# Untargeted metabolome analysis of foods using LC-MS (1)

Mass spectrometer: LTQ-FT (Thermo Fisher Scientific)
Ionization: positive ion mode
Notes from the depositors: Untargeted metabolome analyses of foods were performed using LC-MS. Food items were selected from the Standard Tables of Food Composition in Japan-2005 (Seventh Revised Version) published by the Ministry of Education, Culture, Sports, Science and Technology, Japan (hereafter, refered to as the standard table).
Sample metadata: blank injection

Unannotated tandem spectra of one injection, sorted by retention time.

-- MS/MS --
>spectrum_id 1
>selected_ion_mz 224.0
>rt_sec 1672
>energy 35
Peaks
(95.8;4)
(177.6;5)
(179.9;6)
(183.0;100)
(201.0;3)
(203.8;8)
(206.6;16)
(207.2;42)
(207.9;6)

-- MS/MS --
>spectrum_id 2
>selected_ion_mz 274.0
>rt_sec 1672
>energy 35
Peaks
(163.1;100)
(177.0;63)
(182.6;55)
(199.9;35)
(215.7;36)
(233.0;46)
(244.4;81)
(252.9;57)
(254.1;32)
(256.4;78)

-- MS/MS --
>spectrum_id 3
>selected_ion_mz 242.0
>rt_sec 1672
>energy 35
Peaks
(140.8;3)
(200.9;100)
(201.6;7)
(210.3;42)
(212.0;5)
(224.2;8)

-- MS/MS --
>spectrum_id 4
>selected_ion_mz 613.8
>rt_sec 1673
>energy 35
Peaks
(465.4;60)
(509.6;100)
(517.1;55)
(555.8;64)
(558.8;38)
(565.8;24)
(576.8;19)
(577.7;83)
(595.4;24)

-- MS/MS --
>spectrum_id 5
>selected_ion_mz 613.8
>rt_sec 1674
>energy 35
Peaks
(315.9;26)
(363.2;31)
(371.1;9)
(572.7;95)
(578.1;19)
(607.0;100)

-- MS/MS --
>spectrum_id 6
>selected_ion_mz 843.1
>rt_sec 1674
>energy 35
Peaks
(469.6;39)
(824.6;100)

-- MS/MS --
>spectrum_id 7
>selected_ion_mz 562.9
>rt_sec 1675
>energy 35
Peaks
(436.2;14)
(505.1;28)
(521.5;70)
(522.5;100)
(549.1;81)

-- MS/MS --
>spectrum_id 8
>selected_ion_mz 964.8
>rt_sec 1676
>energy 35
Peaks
(497.9;81)
(884.3;100)
(918.7;92)

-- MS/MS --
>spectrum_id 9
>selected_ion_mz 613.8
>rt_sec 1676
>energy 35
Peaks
(523.8;34)
(534.8;22)
(560.9;35)
(567.6;15)
(569.4;14)
(572.6;30)
(590.4;18)
(613.4;100)

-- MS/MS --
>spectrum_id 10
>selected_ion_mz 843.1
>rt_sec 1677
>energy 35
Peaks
(237.7;30)
(396.7;9)
(398.1;33)
(789.7;33)
(820.3;100)

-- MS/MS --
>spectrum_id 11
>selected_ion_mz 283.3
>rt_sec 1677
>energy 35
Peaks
(94.9;9)
(135.1;15)
(149.1;7)
(157.2;9)
(171.0;7)
(208.9;6)
(242.1;8)
(247.3;31)
(265.1;100)
(266.2;7)

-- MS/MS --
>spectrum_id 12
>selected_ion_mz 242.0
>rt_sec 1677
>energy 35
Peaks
(196.0;4)
(200.9;100)
(205.4;3)
(210.3;4)
(211.4;4)
(213.7;5)
(221.0;5)
(222.1;4)
(224.3;10)
(233.3;6)

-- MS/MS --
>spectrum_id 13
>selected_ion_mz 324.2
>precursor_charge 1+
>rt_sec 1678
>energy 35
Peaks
(212.0;4)
(268.2;100)

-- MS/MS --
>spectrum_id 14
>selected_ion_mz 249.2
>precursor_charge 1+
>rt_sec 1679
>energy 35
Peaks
(100.9;4)
(109.1;4)
(114.9;69)
(117.3;3)
(161.1;4)
(172.5;20)
(173.1;100)
(174.9;33)
(203.0;3)
(207.2;4)

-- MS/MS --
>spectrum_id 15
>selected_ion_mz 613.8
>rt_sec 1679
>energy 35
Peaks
(199.9;65)
(227.1;33)
(558.5;100)
(595.5;95)
(611.7;73)

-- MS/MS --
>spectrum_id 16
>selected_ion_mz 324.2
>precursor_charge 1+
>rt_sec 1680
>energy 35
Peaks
(212.1;2)
(268.2;100)

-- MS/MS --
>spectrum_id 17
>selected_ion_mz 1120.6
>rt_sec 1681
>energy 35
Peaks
(563.7;27)
(588.9;59)
(989.9;100)
(1048.5;47)

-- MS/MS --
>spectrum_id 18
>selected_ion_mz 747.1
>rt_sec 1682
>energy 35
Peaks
(723.9;100)

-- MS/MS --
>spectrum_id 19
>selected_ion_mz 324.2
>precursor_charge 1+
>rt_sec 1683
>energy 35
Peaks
(212.1;4)
(268.2;100)

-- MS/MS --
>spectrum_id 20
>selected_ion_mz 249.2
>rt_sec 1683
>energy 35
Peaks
(100.9;4)
(114.8;43)
(117.0;16)
(132.8;6)
(158.9;4)
(172.5;24)
(173.1;100)
(174.7;18)
(191.2;7)
(231.2;12)

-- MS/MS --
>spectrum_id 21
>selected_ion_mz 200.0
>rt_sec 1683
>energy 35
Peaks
(159.0;100)
(176.9;2)
(182.1;3)

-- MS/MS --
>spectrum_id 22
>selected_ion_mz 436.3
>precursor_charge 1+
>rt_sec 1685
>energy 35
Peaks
(371.1;4)
(391.0;100)
(394.8;3)
(395.6;3)
(419.2;2)

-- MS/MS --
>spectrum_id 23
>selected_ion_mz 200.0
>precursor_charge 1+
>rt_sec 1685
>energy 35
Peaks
(105.9;2)
(127.9;3)
(158.9;100)
(177.0;2)
(181.9;7)

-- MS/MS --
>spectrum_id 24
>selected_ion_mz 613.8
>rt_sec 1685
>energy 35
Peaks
(199.1;37)
(563.4;100)
(595.7;45)

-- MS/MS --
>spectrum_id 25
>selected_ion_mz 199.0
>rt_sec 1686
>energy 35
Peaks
(68.7;31)
(83.0;69)
(112.0;29)
(114.3;22)
(121.3;77)
(126.0;30)
(139.0;67)
(157.4;45)
(158.0;100)
(171.1;29)

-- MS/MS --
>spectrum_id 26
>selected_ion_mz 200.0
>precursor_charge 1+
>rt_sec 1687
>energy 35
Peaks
(125.1;2)
(158.8;100)
(176.5;7)

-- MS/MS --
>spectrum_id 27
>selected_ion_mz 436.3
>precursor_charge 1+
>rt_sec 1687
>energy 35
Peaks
(259.9;4)
(278.8;7)
(391.0;100)
(419.1;19)

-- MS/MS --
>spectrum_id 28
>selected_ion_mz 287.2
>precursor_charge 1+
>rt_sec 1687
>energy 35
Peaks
(157.2;15)
(160.8;24)
(183.7;12)
(198.8;7)
(209.2;27)
(241.6;14)
(246.1;49)
(260.2;6)
(269.2;100)

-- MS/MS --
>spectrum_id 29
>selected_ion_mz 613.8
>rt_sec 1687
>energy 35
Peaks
(535.8;17)
(542.0;86)
(569.8;100)
(572.9;18)
(578.1;62)

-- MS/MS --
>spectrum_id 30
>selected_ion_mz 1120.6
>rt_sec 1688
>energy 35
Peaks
(878.1;63)
(990.0;59)
(1075.1;100)
(1096.7;27)
(1120.8;43)

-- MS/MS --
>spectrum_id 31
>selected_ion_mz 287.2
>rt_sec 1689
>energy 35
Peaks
(199.1;100)
(201.7;17)
(224.1;26)
(224.7;31)
(240.8;39)
(245.9;60)
(257.3;29)
(269.1;53)
(277.9;48)

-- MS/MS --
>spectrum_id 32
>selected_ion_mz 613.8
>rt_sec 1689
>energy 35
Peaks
(384.6;74)
(578.3;55)
(597.3;100)

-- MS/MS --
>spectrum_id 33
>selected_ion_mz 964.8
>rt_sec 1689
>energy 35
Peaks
(801.1;100)

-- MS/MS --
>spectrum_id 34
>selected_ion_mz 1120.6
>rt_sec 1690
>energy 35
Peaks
(669.1;53)
(745.8;90)
(755.9;42)
(993.4;100)

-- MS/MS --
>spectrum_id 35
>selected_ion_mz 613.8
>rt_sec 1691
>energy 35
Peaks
(358.3;22)
(476.8;27)
(529.2;23)
(568.5;16)
(581.9;100)
(593.7;88)
(596.3;13)
(600.8;62)

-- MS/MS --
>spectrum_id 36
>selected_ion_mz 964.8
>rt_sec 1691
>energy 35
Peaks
(546.0;100)
(918.7;42)
(920.6;34)
(921.5;42)
(935.5;41)

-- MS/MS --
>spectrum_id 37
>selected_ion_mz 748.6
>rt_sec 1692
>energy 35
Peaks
(704.9;100)

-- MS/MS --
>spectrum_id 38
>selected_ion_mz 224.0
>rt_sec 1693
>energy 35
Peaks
(176.1;2)
(181.5;5)
(182.9;100)
(189.2;3)
(192.8;5)
(197.0;4)
(200.8;22)
(205.8;17)
(207.1;45)
(208.0;5)

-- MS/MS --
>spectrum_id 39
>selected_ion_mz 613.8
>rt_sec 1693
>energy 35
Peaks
(550.1;19)
(577.2;100)
(584.0;51)
(585.9;82)
(597.0;56)

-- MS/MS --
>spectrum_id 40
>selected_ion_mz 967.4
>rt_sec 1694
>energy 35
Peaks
(299.2;100)
(379.8;10)
(942.4;28)
(948.5;53)
(967.7;38)

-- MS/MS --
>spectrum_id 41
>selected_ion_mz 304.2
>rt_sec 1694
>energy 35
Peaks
(181.8;14)
(199.0;23)
(255.3;24)
(263.0;56)
(264.0;44)
(272.1;28)
(274.1;21)
(284.0;28)
(285.8;59)
(287.0;100)

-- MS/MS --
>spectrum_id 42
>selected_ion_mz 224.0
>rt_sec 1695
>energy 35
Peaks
(159.3;2)
(177.3;5)
(180.0;5)
(181.7;5)
(183.0;100)
(196.2;6)
(200.7;19)
(207.3;52)

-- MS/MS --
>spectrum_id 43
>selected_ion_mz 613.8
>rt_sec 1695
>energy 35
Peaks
(386.5;29)
(557.7;41)
(577.9;100)

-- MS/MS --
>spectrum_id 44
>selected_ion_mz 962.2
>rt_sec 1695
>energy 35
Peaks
(367.5;100)
(450.5;68)
(778.7;82)

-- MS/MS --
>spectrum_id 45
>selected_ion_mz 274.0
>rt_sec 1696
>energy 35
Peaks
(217.1;88)
(256.9;47)
(274.4;100)

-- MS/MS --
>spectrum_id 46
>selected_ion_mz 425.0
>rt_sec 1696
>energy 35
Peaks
(281.3;100)
(301.3;33)
(321.7;13)
(331.2;50)
(366.1;65)
(389.2;37)
(396.9;16)
(403.8;27)

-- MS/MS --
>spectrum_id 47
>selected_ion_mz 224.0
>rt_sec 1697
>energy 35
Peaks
(158.9;10)
(183.0;100)
(193.2;10)
(204.0;6)
(207.2;87)
(207.9;12)
(215.3;32)

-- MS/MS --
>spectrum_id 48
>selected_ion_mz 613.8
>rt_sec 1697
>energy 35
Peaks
(252.1;65)
(270.1;100)
(307.3;27)
(317.1;44)
(491.0;30)
(595.9;33)

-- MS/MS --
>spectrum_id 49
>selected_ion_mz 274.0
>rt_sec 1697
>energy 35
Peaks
(233.1;33)
(255.9;37)
(256.9;48)
(268.2;100)
(273.7;21)

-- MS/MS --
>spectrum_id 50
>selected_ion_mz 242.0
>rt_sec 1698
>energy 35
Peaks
(121.1;6)
(128.9;6)
(157.0;21)
(163.2;7)
(169.1;10)
(171.2;10)
(180.0;15)
(200.9;100)
(205.2;9)
(217.5;6)

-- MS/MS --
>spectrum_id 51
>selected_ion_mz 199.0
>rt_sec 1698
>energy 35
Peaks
(80.8;45)
(93.0;57)
(97.0;92)
(97.8;26)
(107.4;53)
(108.0;42)
(114.2;48)
(142.1;37)
(158.0;87)
(180.6;100)

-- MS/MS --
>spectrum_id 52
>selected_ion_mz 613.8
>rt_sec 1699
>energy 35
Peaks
(198.7;100)
(331.0;95)
(363.4;66)

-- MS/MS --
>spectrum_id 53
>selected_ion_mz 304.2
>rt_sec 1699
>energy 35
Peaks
(164.1;6)
(228.1;13)
(231.9;22)
(258.5;52)
(262.8;61)
(263.8;17)
(276.8;11)
(279.5;31)
(286.4;100)
(287.1;33)

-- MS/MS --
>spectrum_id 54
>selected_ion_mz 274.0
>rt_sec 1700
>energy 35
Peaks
(123.0;26)
(149.2;49)
(150.3;34)
(232.9;89)
(256.3;100)
(257.2;49)

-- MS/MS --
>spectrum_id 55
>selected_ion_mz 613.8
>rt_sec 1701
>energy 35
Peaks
(357.1;43)
(371.2;39)
(467.1;72)
(555.8;100)

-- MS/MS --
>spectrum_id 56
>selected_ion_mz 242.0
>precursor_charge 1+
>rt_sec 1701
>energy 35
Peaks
(88.1;6)
(162.8;6)
(184.1;4)
(200.8;100)
(208.9;4)
(210.3;8)
(211.6;24)
(214.0;4)
(224.2;20)
(225.2;3)

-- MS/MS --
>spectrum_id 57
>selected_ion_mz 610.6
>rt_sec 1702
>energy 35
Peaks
(268.1;21)
(355.3;100)
(563.9;15)
(565.0;65)
(572.9;10)
(593.0;66)
(593.6;18)
(599.0;14)
(600.4;29)

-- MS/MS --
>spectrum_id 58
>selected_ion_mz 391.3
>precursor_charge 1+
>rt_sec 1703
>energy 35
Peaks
(121.2;20)
(148.8;100)
(168.0;19)
(193.4;18)
(260.0;12)
(262.1;26)
(278.9;17)
(280.0;38)
(342.8;11)
(361.1;13)

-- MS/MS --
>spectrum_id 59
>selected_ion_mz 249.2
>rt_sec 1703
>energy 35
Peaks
(101.0;7)
(114.8;35)
(116.9;10)
(132.7;4)
(172.9;100)
(174.0;3)
(174.9;8)
(203.1;8)
(207.1;2)
(231.2;10)

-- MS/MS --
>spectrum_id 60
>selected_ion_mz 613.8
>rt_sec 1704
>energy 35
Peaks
(482.5;100)

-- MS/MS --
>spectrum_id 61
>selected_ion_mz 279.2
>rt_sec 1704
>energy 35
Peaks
(148.9;9)
(166.9;12)
(204.8;100)
(233.0;4)
(237.8;4)
(243.2;5)
(261.3;7)

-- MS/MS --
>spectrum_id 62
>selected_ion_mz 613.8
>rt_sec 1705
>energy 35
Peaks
(567.8;87)
(570.6;100)

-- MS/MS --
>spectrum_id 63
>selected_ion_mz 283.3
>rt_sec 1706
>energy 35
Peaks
(135.1;9)
(149.1;17)
(151.1;18)
(165.1;7)
(177.0;26)
(205.1;12)
(241.3;15)
(242.0;7)
(247.3;58)
(265.2;100)

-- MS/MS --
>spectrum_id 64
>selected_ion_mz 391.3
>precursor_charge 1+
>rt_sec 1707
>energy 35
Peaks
(149.1;71)
(150.0;48)
(167.8;18)
(259.5;17)
(260.9;40)
(261.9;34)
(278.9;25)
(279.9;100)
(349.1;17)
(383.4;24)

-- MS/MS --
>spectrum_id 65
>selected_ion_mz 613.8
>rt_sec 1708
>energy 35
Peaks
(492.4;100)
(545.8;87)

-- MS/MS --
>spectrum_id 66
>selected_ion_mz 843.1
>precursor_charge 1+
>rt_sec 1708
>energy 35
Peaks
(298.1;100)

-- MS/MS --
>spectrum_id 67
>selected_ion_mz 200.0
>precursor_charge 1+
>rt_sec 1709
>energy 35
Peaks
(158.9;100)
(182.2;10)

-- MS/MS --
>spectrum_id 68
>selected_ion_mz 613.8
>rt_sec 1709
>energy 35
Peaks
(229.5;22)
(331.5;22)
(422.2;41)
(479.0;81)
(511.1;36)
(542.8;21)
(547.5;100)
(577.9;82)
(593.2;28)
(595.0;48)

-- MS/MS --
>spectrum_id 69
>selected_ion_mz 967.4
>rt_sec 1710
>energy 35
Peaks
(482.2;100)
(875.5;91)

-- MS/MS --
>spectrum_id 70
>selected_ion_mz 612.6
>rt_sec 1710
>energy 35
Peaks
(263.4;52)
(479.1;43)
(565.8;69)
(591.3;100)
(593.0;29)
(594.8;17)
(595.6;37)

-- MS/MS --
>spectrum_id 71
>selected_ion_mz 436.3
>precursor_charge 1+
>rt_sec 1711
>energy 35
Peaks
(381.7;2)
(391.1;100)
(419.2;2)

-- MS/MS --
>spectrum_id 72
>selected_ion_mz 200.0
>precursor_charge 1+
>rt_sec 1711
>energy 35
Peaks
(97.3;2)
(158.9;100)
(176.7;3)

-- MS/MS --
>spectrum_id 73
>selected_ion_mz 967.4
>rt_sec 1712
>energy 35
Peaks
(929.6;64)
(936.7;100)
(949.5;44)

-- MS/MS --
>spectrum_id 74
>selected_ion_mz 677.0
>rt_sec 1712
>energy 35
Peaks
(367.2;100)
(556.4;70)
(619.2;70)

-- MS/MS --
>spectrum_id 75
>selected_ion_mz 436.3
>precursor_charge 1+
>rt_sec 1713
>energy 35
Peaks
(261.1;5)
(391.0;100)
(394.7;3)
(399.8;4)
(420.9;3)

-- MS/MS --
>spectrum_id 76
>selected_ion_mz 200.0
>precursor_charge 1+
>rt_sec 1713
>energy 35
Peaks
(83.0;3)
(96.0;4)
(122.0;3)
(158.8;100)

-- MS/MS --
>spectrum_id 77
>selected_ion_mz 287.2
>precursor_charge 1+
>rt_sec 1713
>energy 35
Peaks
(98.8;38)
(109.4;29)
(145.0;34)
(163.2;31)
(189.2;61)
(199.1;100)
(222.9;22)
(225.2;56)
(246.0;26)
(269.4;68)

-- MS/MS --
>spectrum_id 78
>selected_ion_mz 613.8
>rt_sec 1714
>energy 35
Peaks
(201.6;25)
(297.0;34)
(357.4;26)
(422.5;32)
(424.2;47)
(465.6;50)
(557.0;12)
(570.8;19)
(595.2;8)
(603.2;100)

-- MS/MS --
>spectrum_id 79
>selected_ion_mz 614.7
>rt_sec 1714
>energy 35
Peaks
(505.2;100)
(604.2;67)
(607.1;67)

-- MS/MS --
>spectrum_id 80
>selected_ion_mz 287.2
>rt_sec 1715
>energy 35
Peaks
(123.1;47)
(187.1;68)
(199.0;53)
(202.1;27)
(245.2;74)
(259.0;100)
(269.1;71)

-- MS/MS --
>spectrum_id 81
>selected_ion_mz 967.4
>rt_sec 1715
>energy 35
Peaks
(501.2;100)
(692.4;57)
(933.9;65)
(937.7;52)

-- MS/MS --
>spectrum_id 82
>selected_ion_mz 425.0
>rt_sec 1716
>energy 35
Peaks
(113.9;16)
(182.8;25)
(300.9;17)
(330.8;33)
(377.2;69)
(383.2;36)
(389.0;12)
(400.9;42)
(407.4;100)
(409.4;13)

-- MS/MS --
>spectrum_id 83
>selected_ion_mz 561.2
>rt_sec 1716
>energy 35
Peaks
(205.9;67)
(514.2;50)
(524.8;100)
(532.7;13)

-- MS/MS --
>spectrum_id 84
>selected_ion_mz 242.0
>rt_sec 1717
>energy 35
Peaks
(200.9;100)
(224.3;30)
(242.1;31)

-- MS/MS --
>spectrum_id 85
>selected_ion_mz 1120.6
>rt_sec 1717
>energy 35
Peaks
(555.0;41)
(988.1;63)
(990.4;100)
(1010.1;80)

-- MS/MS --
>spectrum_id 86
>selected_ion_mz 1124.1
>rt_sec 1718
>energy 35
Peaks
(779.2;100)
(924.6;37)
(992.0;49)

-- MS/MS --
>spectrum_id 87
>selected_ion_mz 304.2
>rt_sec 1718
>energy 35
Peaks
(199.0;9)
(259.0;31)
(259.9;9)
(262.9;100)
(263.9;71)
(276.7;32)
(280.8;20)
(286.3;79)
(287.1;40)

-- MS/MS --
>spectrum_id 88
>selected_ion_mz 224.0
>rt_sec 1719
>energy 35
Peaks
(177.8;4)
(180.0;2)
(182.0;7)
(183.0;100)
(206.2;6)
(207.2;58)
(208.1;6)
(209.1;6)

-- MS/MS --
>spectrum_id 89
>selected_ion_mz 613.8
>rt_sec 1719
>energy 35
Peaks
(390.5;100)
(488.8;27)
(541.9;85)
(543.0;41)
(595.7;45)

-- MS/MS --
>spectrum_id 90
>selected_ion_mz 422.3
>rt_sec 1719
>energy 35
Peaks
(381.2;29)
(386.5;100)
(391.0;95)

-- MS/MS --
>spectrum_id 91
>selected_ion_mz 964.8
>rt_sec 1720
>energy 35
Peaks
(904.5;100)

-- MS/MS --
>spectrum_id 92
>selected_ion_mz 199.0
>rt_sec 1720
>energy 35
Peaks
(82.8;13)
(94.9;12)
(97.0;14)
(110.8;12)
(128.2;14)
(153.2;11)
(154.1;14)
(158.0;100)
(163.0;26)
(181.1;15)

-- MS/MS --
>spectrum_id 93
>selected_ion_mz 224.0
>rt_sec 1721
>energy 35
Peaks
(166.1;5)
(183.0;100)
(201.1;3)
(207.0;11)

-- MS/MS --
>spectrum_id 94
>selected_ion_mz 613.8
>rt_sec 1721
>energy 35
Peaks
(157.0;41)
(378.8;67)
(538.4;46)
(567.9;100)

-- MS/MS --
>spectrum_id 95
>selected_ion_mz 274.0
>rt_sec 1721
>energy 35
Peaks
(127.0;37)
(172.3;33)
(175.2;71)
(189.2;53)
(239.2;86)
(257.3;100)

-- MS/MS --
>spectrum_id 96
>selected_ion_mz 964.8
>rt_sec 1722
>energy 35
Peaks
(725.6;38)
(951.1;100)

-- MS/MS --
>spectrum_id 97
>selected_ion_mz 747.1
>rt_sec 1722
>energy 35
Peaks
(195.5;100)

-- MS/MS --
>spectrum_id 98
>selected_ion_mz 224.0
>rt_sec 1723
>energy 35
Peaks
(175.0;3)
(180.0;5)
(183.0;100)
(192.9;3)
(201.0;7)
(203.8;20)
(206.0;4)
(207.0;29)

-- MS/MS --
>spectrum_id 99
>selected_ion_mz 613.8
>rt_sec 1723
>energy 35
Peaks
(199.4;25)
(485.8;28)
(565.4;100)
(566.2;54)

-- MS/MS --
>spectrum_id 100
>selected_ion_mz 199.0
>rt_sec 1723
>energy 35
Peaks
(69.8;26)
(82.8;39)
(83.9;19)
(85.8;23)
(95.1;20)
(100.2;33)
(111.0;63)
(158.0;100)
(163.2;19)
(181.0;23)
